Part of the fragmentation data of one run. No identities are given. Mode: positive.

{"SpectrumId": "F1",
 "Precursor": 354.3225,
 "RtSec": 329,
 "mz": [75.025,78.001,129.061,131.085,145.102,147.081,148.080,163.115,207.023,295.283,310.309,313.287,314.305,315.295,320.075,331.303,331.337,332.303,332.336,349.316,352.360,354.318],
 "intensity": [16,9,7,26,6,14,9,9,10,7,9,22,7,8,7,100,9,21,12,20,7,33]}

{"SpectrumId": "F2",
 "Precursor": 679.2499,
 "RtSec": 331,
 "mz": [337.105,338.108,365.136,366.138,367.146],
 "intensity": [45,5,100,28,4]}

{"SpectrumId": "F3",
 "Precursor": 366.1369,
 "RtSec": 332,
 "mz": [117.089,159.107,236.126,243.103,244.103,364.104,366.140],
 "intensity": [3,4,3,9,4,3,100]}

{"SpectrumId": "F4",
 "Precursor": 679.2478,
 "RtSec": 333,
 "mz": [337.105,338.107,339.109,365.137,366.140],
 "intensity": [51,10,3,100,24]}

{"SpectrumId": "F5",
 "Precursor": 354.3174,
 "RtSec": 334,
 "mz": [99.053,117.065,131.080,132.084,200.859,213.056,217.100,225.073,275.219,290.910,295.272,313.271,313.285,314.301,327.240,329.154,330.400,331.303,332.304,333.310,349.340,350.305],
 "intensity": [16,16,16,13,14,14,19,12,18,16,12,20,26,16,21,12,13,100,29,12,15,14]}

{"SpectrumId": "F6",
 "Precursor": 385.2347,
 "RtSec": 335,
 "mz": [127.095,189.051,203.084,237.111,239.073,244.085,245.830,287.119,338.343,339.332,349.025,355.917,366.975,383.206,383.282,385.236],
 "intensity": [8,11,14,10,15,8,7,9,61,9,8,9,9,19,10,100]}

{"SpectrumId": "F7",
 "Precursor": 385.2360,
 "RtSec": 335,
 "mz": [105.024,113.068,123.039,174.083,213.109,237.255,252.958,255.120,283.281,337.407,338.341,339.234,339.686,351.836,361.828,383.095,383.278,383.323,385.236],
 "intensity": [6,8,5,5,8,5,7,5,5,5,14,7,5,10,5,7,15,9,100]}

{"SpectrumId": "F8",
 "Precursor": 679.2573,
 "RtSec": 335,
 "mz": [337.105,338.110,365.137,366.140],
 "intensity": [41,13,100,29]}

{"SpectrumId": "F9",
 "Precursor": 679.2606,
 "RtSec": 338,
 "mz": [337.104,338.108,365.137,366.141],
 "intensity": [49,8,100,25]}

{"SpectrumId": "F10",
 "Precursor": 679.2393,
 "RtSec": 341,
 "mz": [337.105,338.108,365.137,366.141],
 "intensity": [48,13,100,24]}

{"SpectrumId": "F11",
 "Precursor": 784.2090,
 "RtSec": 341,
 "mz": [87.043,139.015,193.976,195.157,244.156,262.135,291.212,299.219,320.191,337.104,438.291,461.339,475.376,491.740,507.243,543.882,621.579,720.955,774.567,782.226,782.565,784.210],
 "intensity": [9,10,11,15,12,13,9,10,13,49,9,9,10,9,14,10,9,10,9,9,20,100]}

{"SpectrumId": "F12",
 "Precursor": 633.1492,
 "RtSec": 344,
 "mz": [204.225,207.032,223.054,225.064,288.004,300.054,319.188,337.104,355.071,357.076,369.229,371.104,372.095,373.097,374.099,396.932,431.077,447.129,469.204,585.884,629.420,633.151],
 "intensity": [2,3,3,5,2,3,2,4,7,3,2,2,3,6,3,2,2,3,2,2,2,100]}

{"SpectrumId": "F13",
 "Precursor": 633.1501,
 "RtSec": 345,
 "mz": [224.067,243.120,286.004,287.005,289.155,299.063,303.009,336.808,337.107,355.079,361.022,365.121,371.102,371.267,372.103,373.094,431.081,447.132,545.596,620.887,631.438,633.150],
 "intensity": [7,3,3,3,3,6,3,3,6,5,4,3,5,3,4,10,3,4,3,3,3,100]}

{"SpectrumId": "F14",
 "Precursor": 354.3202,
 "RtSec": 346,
 "mz": [93.036,95.011,99.059,107.049,111.113,115.963,117.070,118.067,131.085,132.086,147.081,167.113,193.153,193.193,251.270,295.294,313.292,331.302,332.306,333.303,349.311,354.324],
 "intensity": [8,13,14,11,6,7,18,6,8,6,8,8,6,6,8,12,44,100,14,10,15,54]}

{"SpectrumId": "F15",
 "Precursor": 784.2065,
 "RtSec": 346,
 "mz": [118.103,175.129,183.073,195.146,225.177,233.172,233.805,271.210,290.149,309.162,400.266,409.288,467.299,669.931,774.552,781.200,781.394,781.907,782.196,782.438,782.580,784.208],
 "intensity": [7,15,8,7,8,8,8,8,8,8,9,9,11,8,8,13,8,8,13,10,8,100]}

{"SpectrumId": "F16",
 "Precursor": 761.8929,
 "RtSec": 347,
 "mz": [99.076,108.083,115.071,117.088,157.121,158.125,166.126,175.132,195.148,204.148,217.181,224.172,233.177,262.198,262.711,273.200,291.215,337.120,403.169,425.314,483.352,755.548],
 "intensity": [24,17,17,67,17,8,28,100,17,14,8,9,47,8,7,7,27,11,7,11,11,9]}

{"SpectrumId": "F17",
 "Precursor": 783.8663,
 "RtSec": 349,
 "mz": [117.087,143.033,175.131,224.179,302.144,302.209,320.185,330.207,337.104,340.111,377.912,403.346,447.811,479.344,496.832,536.702,774.340,776.202,781.168,781.835,782.189,783.869],
 "intensity": [9,5,9,6,5,5,7,6,5,5,5,5,6,5,6,6,5,5,6,7,8,100]}

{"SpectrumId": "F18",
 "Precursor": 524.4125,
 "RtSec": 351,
 "mz": [115.067,153.051,193.030,207.001,209.085,215.074,301.140,330.860,337.108,343.186,355.188,378.164,378.273,380.273,388.027,433.061,435.226,477.377,504.883,521.497,522.124,522.598],
 "intensity": [4,5,4,5,4,5,6,4,13,4,4,4,6,5,7,6,4,7,4,4,8,100]}

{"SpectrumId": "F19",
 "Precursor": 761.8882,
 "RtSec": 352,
 "mz": [87.041,99.077,108.081,115.074,117.087,137.102,157.122,159.136,175.133,176.133,184.071,195.148,233.171,253.190,292.705,318.295,337.111,349.259,350.264,367.265,445.230,607.394],
 "intensity": [13,13,15,13,100,10,19,15,82,16,12,26,32,11,13,10,15,20,11,18,14,11]}

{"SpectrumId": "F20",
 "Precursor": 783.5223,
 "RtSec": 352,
 "mz": [99.075,117.088,137.103,157.084,166.125,175.134,227.168,233.069,233.172,262.197,267.176,445.257,471.169,483.362,526.350,562.383,583.345,583.396,641.445,679.463,743.451,776.549],
 "intensity": [36,48,41,34,31,53,31,32,100,35,37,32,34,43,46,30,32,50,31,36,41,33]}

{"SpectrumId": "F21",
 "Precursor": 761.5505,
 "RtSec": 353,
 "mz": [108.083,115.073,116.073,117.088,137.105,157.117,166.128,175.133,176.137,195.154,204.151,205.155,233.173,291.219,309.242,331.228,337.109,407.297,425.329,445.242,523.319,581.415],
 "intensity": [27,32,19,90,59,12,27,53,11,17,14,13,100,14,10,10,13,22,15,18,11,13]}

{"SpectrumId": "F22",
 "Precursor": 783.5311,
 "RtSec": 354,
 "mz": [79.061,99.075,155.082,175.130,186.123,233.174,234.175,235.157,273.181,279.865,290.841,291.217,315.095,337.103,380.261,467.313,496.330,611.419,622.456,781.188,781.639,783.539],
 "intensity": [6,5,6,9,7,5,7,5,10,6,5,6,5,6,11,9,6,6,6,8,6,100]}

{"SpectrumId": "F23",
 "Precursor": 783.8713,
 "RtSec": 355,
 "mz": [108.084,158.123,175.129,195.156,233.061,233.174,262.202,279.181,325.221,337.103,445.234,505.337,525.356,554.385,589.427,679.448,709.730,735.493,762.628,781.883,782.193,783.872],
 "intensity": [3,4,9,4,4,11,4,4,3,5,4,5,5,4,3,5,3,4,5,5,6,100]}

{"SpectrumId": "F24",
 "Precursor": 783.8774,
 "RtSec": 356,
 "mz": [99.075,117.085,157.104,175.133,176.136,233.178,262.203,305.870,330.250,331.223,337.106,423.017,445.337,496.845,505.350,578.896,579.335,593.215,773.177,781.185,781.856,783.872],
 "intensity": [4,5,3,5,4,7,5,4,3,3,9,4,6,4,4,4,3,3,5,6,5,100]}

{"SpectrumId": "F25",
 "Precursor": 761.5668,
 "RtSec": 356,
 "mz": [109.085,115.070,117.089,118.092,137.105,158.128,166.127,167.131,175.131,233.175,291.213,334.217,349.260,408.296,437.249,445.234,446.245,467.309,501.180,507.158,566.255,617.562],
 "intensity": [13,29,65,11,29,22,28,22,100,65,13,11,12,14,13,23,12,14,13,11,11,11]}

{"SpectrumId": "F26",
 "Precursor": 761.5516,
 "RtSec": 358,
 "mz": [87.040,99.076,101.091,108.083,115.070,117.087,118.088,137.103,146.117,157.121,166.124,175.132,176.132,195.149,233.171,291.220,337.106,349.254,407.300,425.315,541.382,599.441],
 "intensity": [20,18,14,19,15,57,14,28,10,14,12,100,12,17,50,14,12,42,10,10,10,13]}

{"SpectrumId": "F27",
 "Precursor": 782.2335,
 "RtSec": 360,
 "mz": [101.093,115.071,117.086,133.085,175.134,215.140,217.100,233.172,251.185,325.218,335.918,337.102,363.913,415.237,496.326,527.351,538.913,589.345,711.348,721.015,766.103,779.468],
 "intensity": [52,39,61,45,86,41,39,39,42,42,49,100,44,49,41,44,48,54,46,61,49,56]}

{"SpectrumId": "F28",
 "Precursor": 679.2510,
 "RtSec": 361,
 "mz": [337.104,338.108,365.136,366.140],
 "intensity": [36,7,100,22]}

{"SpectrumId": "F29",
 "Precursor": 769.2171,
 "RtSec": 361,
 "mz": [99.077,108.079,115.072,117.088,137.104,157.120,166.128,175.134,186.120,195.147,195.799,215.153,224.169,233.176,244.165,253.846,291.213,365.139,427.292,447.319,621.416,679.461],
 "intensity": [24,41,31,85,39,78,100,71,32,47,37,62,36,55,25,22,30,22,25,23,25,21]}

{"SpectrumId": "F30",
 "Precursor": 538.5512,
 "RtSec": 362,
 "mz": [281.297,282.278,283.284,299.306,300.309,489.796,519.530],
 "intensity": [25,100,18,58,17,6,3]}

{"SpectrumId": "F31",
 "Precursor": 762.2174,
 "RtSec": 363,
 "mz": [87.040,99.078,101.094,108.082,115.072,117.086,118.092,137.105,157.116,166.126,173.117,175.131,176.136,184.073,195.148,204.154,224.178,233.173,234.178,291.219,349.266,465.342],
 "intensity": [29,29,26,32,29,58,14,23,15,36,15,100,37,12,30,11,11,40,13,28,11,13]}

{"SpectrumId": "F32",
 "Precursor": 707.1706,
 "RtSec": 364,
 "mz": [225.056,297.085,299.060,301.059,303.893,337.103,355.066,355.096,356.077,357.068,365.135,366.137,371.105,372.103,373.099,373.136,375.098,429.082,431.109,447.115,703.951,707.171],
 "intensity": [6,4,5,4,4,4,5,6,4,4,100,29,8,8,6,5,5,4,4,6,3,98]}

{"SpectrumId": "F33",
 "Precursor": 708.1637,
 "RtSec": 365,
 "mz": [337.106,338.102,365.078,365.137,366.135,366.196,708.172],
 "intensity": [9,3,3,100,11,3,15]}

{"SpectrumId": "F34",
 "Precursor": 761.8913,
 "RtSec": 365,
 "mz": [83.080,99.076,100.089,101.092,108.083,115.083,117.088,118.097,166.127,175.131,195.150,224.168,231.158,233.176,234.169,253.197,262.189,291.218,337.099,365.146,421.234,483.363],
 "intensity": [11,22,12,23,62,16,100,10,43,85,35,27,25,76,13,10,11,24,17,11,12,14]}

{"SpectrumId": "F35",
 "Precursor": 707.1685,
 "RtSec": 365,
 "mz": [115.072,115.961,288.078,337.103,365.137,366.140,371.106,452.994,707.168],
 "intensity": [5,3,3,7,100,39,3,4,17]}

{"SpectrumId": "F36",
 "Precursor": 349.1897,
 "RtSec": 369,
 "mz": [123.118,180.993,181.104,183.119,240.990,278.968,347.135,347.226,349.185],
 "intensity": [4,4,3,4,4,5,4,6,100]}

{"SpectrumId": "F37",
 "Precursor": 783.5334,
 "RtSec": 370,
 "mz": [107.084,108.082,115.074,117.088,137.102,175.131,209.133,233.176,337.104,337.133,365.133,367.279,408.253,438.291,467.815,640.910,680.457,734.111,773.490,776.557,781.883,783.536],
 "intensity": [5,5,9,5,5,10,5,7,9,8,18,9,5,7,8,5,6,5,5,6,6,100]}

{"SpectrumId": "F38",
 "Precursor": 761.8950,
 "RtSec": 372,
 "mz": [99.059,99.074,108.083,115.068,116.075,117.088,137.104,157.122,166.125,167.131,175.132,204.154,215.164,224.173,233.179,291.221,337.096,349.261,365.130,425.314,445.237,759.336],
 "intensity": [9,12,42,11,12,80,61,50,29,12,100,11,19,13,36,20,12,10,9,18,20,9]}

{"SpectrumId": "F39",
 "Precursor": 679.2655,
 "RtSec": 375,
 "mz": [337.105,338.107,365.136,366.141],
 "intensity": [58,9,100,28]}

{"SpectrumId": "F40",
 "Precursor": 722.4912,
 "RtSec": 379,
 "mz": [130.096,138.103,149.041,315.141,320.135,337.142,384.225,439.199,439.242,466.114,467.317,481.459,495.274,551.341,607.393,608.397,663.452,664.464,665.458,681.011,685.430,686.424],
 "intensity": [5,6,5,5,6,4,4,10,5,4,4,6,7,13,39,12,100,51,6,5,8,5]}

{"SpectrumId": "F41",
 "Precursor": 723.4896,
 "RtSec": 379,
 "mz": [227.033,327.076,337.107,337.236,383.143,439.203,495.265,496.270,496.457,551.331,552.335,553.337,554.303,607.393,608.399,609.378,663.455,664.459,665.454,685.433,686.436,704.691],
 "intensity": [4,5,12,4,7,14,21,10,5,31,16,8,4,45,23,6,100,69,6,54,12,4]}

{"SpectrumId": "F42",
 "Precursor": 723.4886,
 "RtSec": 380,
 "mz": [327.074,337.107,383.141,439.209,495.267,496.269,497.276,551.328,552.334,607.391,608.392,663.454,663.540,664.460,665.458,666.467,685.431,686.443],
 "intensity": [5,3,6,10,24,12,3,28,8,53,15,100,5,53,11,4,43,13]}

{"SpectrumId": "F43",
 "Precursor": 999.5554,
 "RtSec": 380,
 "mz": [337.107,338.107,685.439,686.437,687.444],
 "intensity": [100,19,14,6,5]}

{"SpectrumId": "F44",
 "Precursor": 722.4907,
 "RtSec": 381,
 "mz": [337.106,365.139,383.138,439.198,495.268,496.265,551.328,552.333,553.341,607.391,608.393,609.405,663.453,663.532,664.457,665.456,665.523,685.432,686.443],
 "intensity": [5,3,6,6,24,5,24,12,4,44,24,6,100,4,53,10,3,22,12]}

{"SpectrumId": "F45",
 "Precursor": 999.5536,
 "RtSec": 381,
 "mz": [337.105,338.109,339.109,685.438,686.445,687.443,688.445,999.556],
 "intensity": [100,27,5,17,9,3,4,4]}

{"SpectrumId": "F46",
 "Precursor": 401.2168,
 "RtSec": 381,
 "mz": [105.030,115.961,163.073,179.975,199.073,291.084,299.170,306.975,327.761,342.013,352.680,353.185,353.684,354.701,360.176,367.999,368.998,377.003,378.002,378.994,398.698,399.307],
 "intensity": [11,14,22,12,22,11,11,10,11,13,100,26,27,11,10,18,28,19,48,30,10,59]}

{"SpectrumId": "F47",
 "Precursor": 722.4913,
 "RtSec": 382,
 "mz": [439.204,495.264,496.272,551.329,552.335,607.391,608.397,663.454,664.457,665.466,685.436,686.441],
 "intensity": [8,20,5,24,10,34,11,100,49,9,21,6]}

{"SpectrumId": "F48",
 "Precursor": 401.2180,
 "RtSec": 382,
 "mz": [115.962,154.965,163.079,174.984,265.959,319.970,333.832,347.989,352.677,353.186,353.681,354.178,357.992,358.992,360.178,368.001,368.996,369.994,377.995,379.006,387.005,399.304],
 "intensity": [18,12,26,11,11,9,14,14,100,34,16,19,13,12,9,32,14,10,17,9,28,61]}

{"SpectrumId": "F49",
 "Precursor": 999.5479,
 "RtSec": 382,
 "mz": [337.107,338.109,339.115,685.439,686.441],
 "intensity": [100,26,4,18,10]}

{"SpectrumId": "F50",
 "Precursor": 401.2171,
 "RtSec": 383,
 "mz": [115.963,162.958,163.073,199.068,246.925,338.001,352.678,353.180,353.674,354.174,357.993,360.190,368.017,368.977,377.003,378.009,378.255,382.204,387.004,389.707,390.206,399.309],
 "intensity": [20,17,26,14,10,15,93,55,36,37,14,31,20,13,33,34,11,10,21,68,17,100]}

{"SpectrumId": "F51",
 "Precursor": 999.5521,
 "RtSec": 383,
 "mz": [337.105,338.107,339.115,685.435,686.438],
 "intensity": [100,16,4,13,7]}

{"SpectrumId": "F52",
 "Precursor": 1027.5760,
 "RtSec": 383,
 "mz": [365.135,366.135,368.226,435.001,685.442,686.429,686.471,687.411,727.435],
 "intensity": [100,13,4,3,21,7,3,3,3]}

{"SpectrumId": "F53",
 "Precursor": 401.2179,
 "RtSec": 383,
 "mz": [163.067,177.977,199.072,299.173,352.676,353.181,353.681,354.177,354.678,360.190,367.005,369.000,378.003,379.005,387.003,388.009,389.699,390.744,395.979,399.251,399.306,401.218],
 "intensity": [12,9,19,14,100,24,57,9,20,10,9,10,28,13,16,13,12,10,9,16,84,15]}

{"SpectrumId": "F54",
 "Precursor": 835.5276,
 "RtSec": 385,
 "mz": [117.088,121.098,157.103,157.120,172.068,173.077,174.112,175.132,186.119,215.162,233.169,264.188,299.734,302.702,438.294,448.291,467.318,524.837,554.863,663.513,670.472,813.942],
 "intensity": [14,10,6,6,7,100,8,9,14,10,11,5,6,8,5,5,7,6,5,7,16,6]}

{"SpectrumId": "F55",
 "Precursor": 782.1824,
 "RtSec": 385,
 "mz": [108.080,117.088,124.091,175.134,213.123,225.036,229.133,233.173,248.162,291.222,337.100,338.119,356.078,371.108,373.098,431.076,446.116,505.110,607.398,663.449,664.427,665.454],
 "intensity": [28,41,36,100,25,28,22,41,27,42,77,31,25,22,39,27,31,33,23,49,24,25]}

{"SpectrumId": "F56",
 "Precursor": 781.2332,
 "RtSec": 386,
 "mz": [108.083,115.072,117.086,124.083,137.103,157.108,166.124,175.135,195.150,232.113,233.176,337.104,338.104,350.905,371.101,373.109,439.294,465.280,467.819,663.454,701.643,779.557],
 "intensity": [32,27,100,51,20,19,46,34,27,18,44,50,30,23,23,26,21,21,20,26,30,20]}

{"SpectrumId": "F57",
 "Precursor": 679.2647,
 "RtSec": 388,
 "mz": [337.103,338.110,365.137,366.141],
 "intensity": [50,16,100,30]}

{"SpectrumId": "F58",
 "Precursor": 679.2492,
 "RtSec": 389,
 "mz": [337.105,338.111,365.137,366.142,367.141],
 "intensity": [50,9,100,23,3]}

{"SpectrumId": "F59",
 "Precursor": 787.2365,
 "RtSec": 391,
 "mz": [115.072,117.088,124.086,161.995,166.127,175.130,186.127,206.137,233.171,273.186,337.115,365.139,366.145,445.224,505.334,506.347,621.405,783.546,783.871,784.210,784.545,784.880],
 "intensity": [18,21,20,15,33,24,14,14,19,36,20,14,19,17,14,15,24,36,100,76,55,18]}

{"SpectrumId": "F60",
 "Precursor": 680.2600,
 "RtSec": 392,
 "mz": [337.104,338.110,365.137,366.141],
 "intensity": [42,7,100,25]}

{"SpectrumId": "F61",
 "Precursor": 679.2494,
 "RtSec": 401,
 "mz": [337.105,338.106,365.136,366.140,367.145],
 "intensity": [42,7,100,22,4]}

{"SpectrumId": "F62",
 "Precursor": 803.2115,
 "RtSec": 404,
 "mz": [108.087,115.075,117.088,166.126,175.133,176.135,233.177,291.171,291.213,306.205,322.202,349.260,352.211,402.180,407.305,456.325,505.327,508.301,553.367,582.370,778.393,803.223],
 "intensity": [9,18,48,12,23,11,8,9,8,14,10,12,9,8,9,9,8,8,9,8,10,100]}

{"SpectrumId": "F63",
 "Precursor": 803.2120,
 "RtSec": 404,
 "mz": [83.081,108.082,115.071,117.088,167.086,175.136,193.001,195.169,195.809,233.171,251.187,291.214,302.205,365.143,466.657,467.339,480.475,491.403,788.310,795.891,799.626,803.219],
 "intensity": [13,23,30,23,12,26,13,16,21,33,13,18,26,14,14,15,17,13,13,19,13,100]}

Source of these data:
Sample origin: Homo sapiens
Mass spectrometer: maXis
Study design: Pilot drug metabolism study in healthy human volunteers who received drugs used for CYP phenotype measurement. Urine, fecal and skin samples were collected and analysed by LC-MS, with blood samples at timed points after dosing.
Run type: standard
Dataset: DrugMetabolism
